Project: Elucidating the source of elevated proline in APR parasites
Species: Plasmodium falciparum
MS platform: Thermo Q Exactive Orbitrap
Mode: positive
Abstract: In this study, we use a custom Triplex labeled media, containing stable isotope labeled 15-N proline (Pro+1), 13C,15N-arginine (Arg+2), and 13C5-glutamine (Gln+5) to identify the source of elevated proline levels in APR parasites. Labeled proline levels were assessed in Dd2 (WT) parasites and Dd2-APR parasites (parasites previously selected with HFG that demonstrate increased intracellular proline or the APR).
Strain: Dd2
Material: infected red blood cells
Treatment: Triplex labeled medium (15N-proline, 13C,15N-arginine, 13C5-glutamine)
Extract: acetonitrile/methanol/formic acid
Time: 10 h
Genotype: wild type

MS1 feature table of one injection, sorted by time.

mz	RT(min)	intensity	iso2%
192.911	7.53	3.2e5	-
510.784	7.53	3.1e5	-
342.861	7.53	1.9e5	-
454.729	7.53	5.1e5	-
388.739	7.53	3.2e5	-
292.819	7.53	2.5e5	-
432.747	7.53	2.3e5	-
618.684	7.53	1.8e5	-
234.834	7.53	1.8e5	-
348.785	7.54	8.6e5	-
402.757	7.54	5.8e5	-
532.724	7.54	4.2e5	-
466.735	7.54	4.0e5	-
610.720	7.54	2.8e5	-
486.718	7.54	2.5e5	-
360.833	7.54	2.4e5	-
638.626	7.54	2.2e5	-
91.059	7.54	1.9e5	-
442.797	7.54	1.2e6	-
374.809	7.54	9.6e5	-
526.758	7.54	9.5e5	44
464.737	7.54	9.4e5	-
386.741	7.54	8.9e5	-
358.835	7.54	8.5e5	-
448.763	7.54	7.7e5	-
548.698	7.54	6.0e5	-
334.769	7.54	4.7e5	-
420.729	7.54	3.8e5	-
634.658	7.54	3.5e5	-
616.686	7.54	3.4e5	-
250.808	7.54	3.4e5	-
532.317	7.54	3.2e5	-
376.807	7.54	3.0e5	-
404.755	7.54	2.4e5	-
350.783	7.54	2.3e5	-
622.652	7.54	2.2e5	-
716.621	7.54	2.1e5	-
456.727	7.54	2.0e5	-
534.722	7.54	1.8e5	-
718.619	7.54	1.8e5	-
298.812	7.54	9.4e5	-
418.731	7.54	7.5e5	-
470.703	7.54	6.0e5	-
294.844	7.54	4.9e5	-
632.660	7.54	4.6e5	-
554.664	7.54	4.6e5	-
252.046	7.54	4.1e5	-
318.796	7.54	3.5e5	-
550.697	7.54	3.3e5	-
472.701	7.54	3.3e5	-
626.694	7.54	3.2e5	-
556.662	7.54	2.0e5	-
126.921	7.54	2.0e5	-
710.655	7.54	1.9e5	-
694.681	7.54	1.9e5	-
546.729	7.54	1.9e5	-
700.648	7.54	1.7e5	-
216.848	7.55	4.8e5	-
210.883	7.55	3.4e5	-
538.690	7.55	3.1e5	-
450.761	7.55	3.0e5	-
640.624	7.55	2.0e5	-
628.691	7.55	1.9e5	-
176.894	7.55	1.3e6	-
444.795	7.55	4.1e5	-
366.799	7.55	3.9e5	-
123.928	7.55	3.6e5	-
312.827	7.55	2.0e5	-
144.982	7.56	1.3e6	-
182.985	7.56	1.0e6	-
141.959	7.56	6.3e5	-
112.896	7.56	6.2e5	-
146.981	7.56	6.1e5	-
352.817	7.56	5.3e5	-
268.855	7.56	4.4e5	-
552.263	7.56	3.4e5	-
159.969	7.56	3.3e5	-
197.976	7.56	2.5e5	-
138.996	7.56	2.2e5	-
113.964	7.56	2.2e5	-
98.512	7.56	2.2e5	-
110.020	7.56	2.0e5	-
114.893	7.56	1.9e5	-
350.907	7.58	1.0e6	-
345.890	7.58	7.9e5	-
334.933	7.58	5.8e5	-
435.817	7.58	1.8e5	-
560.312	7.58	1.1e6	-
250.971	7.58	8.4e5	-
352.905	7.58	3.1e5	-
522.357	7.58	2.9e5	-
440.834	7.58	2.4e5	-
446.762	7.58	2.3e5	-
347.888	7.58	2.2e5	-
102.055	7.58	7.7e5	-
245.955	7.58	6.4e5	-
207.999	7.58	5.8e5	8
268.943	7.58	5.5e5	-
329.916	7.58	5.1e5	-
230.988	7.58	4.3e5	-
402.878	7.58	3.6e5	-
120.066	7.58	3.5e5	-
602.263	7.58	3.2e5	-
151.071	7.58	2.8e5	-
397.862	7.58	2.8e5	-
644.274	7.58	2.2e5	-
386.904	7.58	2.2e5	-
364.922	7.58	2.1e5	-
152.074	7.58	1.9e5	-
133.060	7.58	1.8e5	-
106.069	7.59	7.8e5	-
213.015	7.59	7.5e5	-
88.058	7.59	4.9e5	-
84.044	7.59	4.6e5	-
86.060	7.60	6.4e5	-
480.346	7.60	4.2e5	-
646.290	7.62	2.0e5	-
86.060	7.63	4.2e5	-
77.038	7.63	3.0e5	-
165.988	7.63	2.4e5	-
276.845	7.63	1.7e5	-
530.302	7.63	1.8e5	-
190.067	7.64	9.6e5	-
524.372	7.64	5.4e5	-
106.050	7.64	5.4e5	-
558.297	7.64	4.2e5	-
164.128	7.64	3.6e5	-
301.095	7.64	2.7e5	-
108.084	7.65	9.9e5	-
538.247	7.65	4.4e5	-
534.297	7.66	2.7e5	-
114.092	7.66	1.9e5	-
132.102	7.66	1.4e6	-
430.788	7.67	2.2e5	-
255.098	7.68	1.4e6	-
142.948	7.68	5.9e5	-
180.904	7.68	1.1e6	-
466.330	7.68	5.8e5	-
150.107	7.69	1.8e5	-
74.096	7.70	3.3e5	-
273.075	7.70	2.9e5	5
235.119	7.70	2.4e5	-
316.837	7.70	2.3e5	-
184.091	7.72	5.8e5	5
246.170	7.72	3.4e5	-
142.948	7.73	8.8e5	-
166.108	7.73	2.7e5	-
510.393	7.75	6.0e5	5
496.341	7.75	5.1e5	-
414.814	7.76	2.7e5	-
294.038	7.76	3.3e5	-
108.084	7.76	3.2e5	-
142.948	7.77	9.9e5	-
278.881	7.77	4.4e5	-
398.840	7.77	3.0e5	-
266.152	7.77	2.1e5	-
86.909	7.77	2.1e5	-
84.911	7.78	4.5e5	-
300.863	7.78	2.4e5	-
90.055	7.79	1.1e6	-
164.930	7.80	5.9e5	-
262.907	7.80	3.4e5	-
142.948	7.81	8.7e5	-
77.038	7.81	3.3e5	-
508.377	7.81	4.8e5	-
233.036	7.82	8.7e5	9
120.102	7.82	5.8e5	-
124.040	7.82	3.0e5	-
370.053	7.82	2.3e5	-
217.062	7.82	1.8e5	-
315.018	7.82	6.0e5	16
496.377	7.83	2.9e5	-
368.030	7.83	2.3e5	-
365.086	7.83	1.8e5	-
323.010	7.84	4.7e5	-
195.080	7.84	4.0e5	-
352.055	7.84	3.4e5	-
325.008	7.84	2.2e5	-
328.134	7.84	2.1e5	-
283.144	7.84	2.0e5	-
419.003	7.84	1.9e5	-
543.151	7.84	2.7e5	-
274.835	7.84	2.2e5	-
88.076	7.84	3.3e5	-
247.140	7.84	3.0e5	-
590.155	7.84	1.9e5	-
351.065	7.85	5.2e5	-
138.058	7.85	4.1e5	-
261.132	7.85	3.5e5	-
335.090	7.85	1.1e6	-
568.173	7.85	9.5e5	-
573.189	7.85	4.1e5	-
565.230	7.85	3.6e5	-
77.038	7.85	2.9e5	-
99.091	7.86	8.1e5	-
518.162	7.86	6.3e5	-
281.056	7.86	4.2e5	-
261.103	7.86	4.2e5	-
261.196	7.86	3.4e5	-
477.472	7.86	3.0e5	-
233.060	7.86	2.9e5	-
414.235	7.86	2.7e5	-
249.141	7.86	4.6e5	-
162.022	7.86	1.9e5	-
88.076	7.87	5.4e5	-
312.105	7.87	3.0e5	-
482.361	7.87	1.0e6	-
636.336	7.87	7.6e5	-
241.199	7.87	2.4e5	-
302.115	7.88	7.5e5	-
261.198	7.88	5.2e5	-
261.043	7.88	4.4e5	-
87.055	7.88	4.2e5	-
760.271	7.88	3.0e5	-
131.118	7.88	9.1e5	-
116.034	7.88	6.3e5	-
476.927	7.88	6.1e5	-
88.039	7.88	5.0e5	-
99.091	7.88	1.4e6	-
119.299	7.88	7.8e5	-
88.075	7.88	7.4e5	-
476.937	7.88	7.1e5	-
81.919	7.88	4.9e5	-
586.170	7.88	4.1e5	-
221.096	7.88	3.0e5	-
124.795	7.88	2.7e5	-
241.005	7.88	2.5e5	-
134.118	7.89	4.2e5	-
637.339	7.89	2.3e5	-
152.037	7.89	7.0e5	-
477.481	7.89	6.9e5	-
277.011	7.89	3.4e5	-
74.060	7.89	2.3e5	-
371.160	7.90	6.7e5	-
77.038	7.90	4.2e5	-
531.125	7.90	3.9e5	-
113.107	7.90	3.4e5	-
293.025	7.90	2.9e5	-
481.196	7.90	2.8e5	-
98.437	7.90	2.4e5	-
755.258	7.90	4.2e5	-
533.125	7.90	3.5e5	-
482.306	7.90	2.9e5	-
472.182	7.90	2.7e5	-
138.058	7.91	6.7e5	-
157.134	7.91	4.3e5	-
717.302	7.91	3.4e5	-
242.099	7.91	2.7e5	-
612.255	7.92	2.3e5	-
99.091	7.92	1.2e6	-
239.141	7.92	1.0e6	-
107.070	7.92	2.6e5	-
385.399	7.92	6.2e5	-
76.039	7.92	2.3e5	-
108.084	7.92	2.0e5	-
133.061	7.93	1.3e6	-
134.045	7.93	1.2e6	-
759.268	7.93	8.6e5	-
537.144	7.93	7.0e5	-
277.050	7.93	4.1e5	-
264.088	7.93	3.2e5	-
242.114	7.93	2.6e5	-
344.186	7.93	2.5e5	-
91.049	7.93	2.6e5	-
170.027	7.93	2.5e5	-
346.048	7.93	2.1e5	-
83.060	7.94	3.8e5	-
240.069	7.94	2.0e5	-
279.099	7.94	2.8e5	-
538.147	7.94	2.2e5	-
277.015	7.95	3.6e5	-
239.083	7.95	3.6e5	-
277.113	7.95	3.5e5	-
285.066	7.95	2.1e5	-
382.380	7.95	4.9e5	-
343.162	7.96	5.9e5	-
99.092	7.96	5.2e5	-
240.913	7.96	5.1e5	-
468.346	7.96	4.4e5	-
192.123	7.96	2.2e5	-
114.092	7.96	2.2e5	-
135.067	7.96	1.3e6	-
277.078	7.96	4.5e5	-
284.074	7.96	3.6e5	-
77.038	7.96	3.4e5	-
559.126	7.96	2.6e5	-
261.042	7.96	2.4e5	-
499.226	7.96	1.7e5	-
300.048	7.96	1.7e5	-
239.007	7.96	1.2e6	-
261.046	7.96	2.1e5	-
543.152	7.97	4.3e5	-
276.940	7.97	4.0e5	-
74.024	7.97	1.8e5	-
383.383	7.97	2.0e5	-
239.206	7.98	1.3e6	-
232.155	7.98	7.1e5	-
301.042	7.98	2.2e5	-
419.003	7.98	1.8e5	-
88.076	7.98	3.2e5	-
200.128	7.98	2.6e5	-
283.144	7.98	2.4e5	-
151.090	7.99	2.2e5	-
105.085	7.99	3.9e5	-
260.977	7.99	2.6e5	-
253.080	8.00	2.1e5	-
230.114	8.00	6.8e5	-
237.319	8.00	3.1e5	-
252.096	8.00	2.0e5	-
210.059	8.01	1.9e5	-
151.090	8.01	5.1e5	-
77.038	8.01	3.9e5	-
276.938	8.01	2.6e5	-
391.196	8.01	2.6e5	-
137.071	8.01	1.8e5	-
483.213	8.02	1.4e6	-
268.070	8.02	3.9e5	-
151.048	8.02	3.7e5	-
212.031	8.02	2.2e5	-
261.131	8.02	2.1e5	-
277.010	8.02	2.0e5	-
638.352	8.02	1.8e5	-
88.058	8.02	8.6e5	-
84.044	8.02	6.7e5	-
105.085	8.02	5.7e5	-
134.064	8.02	5.7e5	-
157.049	8.02	4.1e5	-
101.071	8.02	3.7e5	-
169.059	8.03	1.1e6	-
196.058	8.03	7.0e5	-
156.065	8.03	5.7e5	-
267.096	8.03	2.3e5	-
403.030	8.03	3.3e5	-
356.364	8.03	2.5e5	-
88.039	8.04	2.1e5	-
191.041	8.04	4.0e5	-
205.119	8.04	3.6e5	-
228.098	8.04	3.2e5	-
354.170	8.04	1.3e6	-
355.166	8.04	1.3e6	-
190.049	8.04	1.2e6	-
185.033	8.04	6.1e5	-
70.065	8.05	3.0e5	-
71.062	8.05	7.8e5	-
146.165	8.05	2.0e5	-
356.170	8.06	1.4e6	7
239.007	8.06	2.2e5	-
71.062	8.07	9.9e5	-
171.149	8.07	6.3e5	-
70.065	8.07	3.3e5	-
76.076	8.08	2.5e5	-
239.206	8.08	1.8e5	-
219.134	8.09	3.9e5	-
142.948	8.10	6.8e5	-
278.881	8.10	2.2e5	-
385.130	8.11	8.6e5	-
248.164	8.12	3.1e5	-
132.102	8.12	2.5e5	-
98.512	8.12	2.0e5	-
141.959	8.13	9.5e5	-
138.996	8.13	3.8e5	-
186.113	8.13	1.2e6	-
223.112	8.13	7.2e5	10
125.091	8.13	4.2e5	-
245.093	8.13	2.8e5	-
261.068	8.13	2.8e5	-
159.969	8.14	5.2e5	-
262.907	8.14	4.3e5	-
77.038	8.14	3.4e5	-
110.020	8.14	2.4e5	-
113.964	8.14	2.8e5	-
206.140	8.15	2.6e5	-
107.070	8.15	2.1e5	-
142.948	8.16	7.9e5	-
180.904	8.16	3.9e5	-
230.096	8.17	4.9e5	-
332.076	8.17	2.7e5	-
268.052	8.18	1.3e6	9
118.066	8.18	1.1e6	-
88.076	8.18	2.8e5	-
252.078	8.18	2.8e5	-
398.841	8.18	1.8e5	-
164.930	8.19	8.2e5	-
382.866	8.19	2.6e5	-
103.594	8.21	7.4e5	-
104.625	8.22	9.9e5	-
103.593	8.22	9.8e5	-
243.184	8.22	4.6e5	-
284.889	8.22	1.9e5	-
104.624	8.23	8.1e5	-
77.038	8.23	4.7e5	-
236.957	8.24	2.4e5	-
306.130	8.24	2.4e5	-
226.217	8.25	1.9e5	-
143.959	8.26	5.3e5	-
142.991	8.26	2.2e5	-
132.092	8.27	3.7e5	-
132.071	8.27	1.8e5	-
132.060	8.27	4.2e5	-
209.096	8.27	2.8e5	-
